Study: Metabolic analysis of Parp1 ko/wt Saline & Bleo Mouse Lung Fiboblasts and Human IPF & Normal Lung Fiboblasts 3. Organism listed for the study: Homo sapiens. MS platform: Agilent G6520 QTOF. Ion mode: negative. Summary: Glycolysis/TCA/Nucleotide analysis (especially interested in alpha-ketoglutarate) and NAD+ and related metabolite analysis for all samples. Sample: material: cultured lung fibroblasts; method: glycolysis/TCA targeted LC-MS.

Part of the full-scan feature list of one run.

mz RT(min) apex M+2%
380.991 8.66 5.8e2 -
1040.315 8.70 7.0e2 -
131.073 8.71 1.3e3 -
824.541 8.71 8.9e2 -
280.149 8.71 7.4e2 -
969.000 8.71 6.2e2 -
254.002 8.71 6.0e2 -
756.479 8.71 6.0e2 -
278.151 8.73 1.2e3 -
176.987 8.73 1.1e3 -
279.228 8.73 7.6e2 -
372.060 8.73 7.0e2 -
330.203 8.75 8.5e2 -
229.131 8.75 6.6e2 -
215.030 8.76 1.2e3 -
206.080 8.76 9.4e2 -
514.281 8.76 6.5e2 -
763.530 8.78 1.0e3 -
999.026 8.78 6.2e2 -
800.544 8.81 7.3e2 -
269.244 8.81 7.2e2 -
387.013 8.83 5.8e2 -
151.053 8.85 9.0e2 -
347.012 8.85 7.9e2 -
514.286 8.85 6.8e2 -
305.248 8.85 6.0e2 -
152.931 8.85 6.0e2 -
267.223 8.86 9.9e2 -
235.181 8.86 8.0e2 -
286.174 8.86 7.7e2 -
250.031 8.86 6.7e2 -
392.143 8.86 6.2e2 -
171.058 8.88 1.0e3 -
263.054 8.88 7.9e2 -
240.022 8.88 7.6e2 -
228.042 8.88 7.2e2 -
168.075 8.88 7.1e2 -
816.571 8.88 6.9e2 -
182.070 8.90 1.6e3 -
802.557 8.90 1.3e3 -
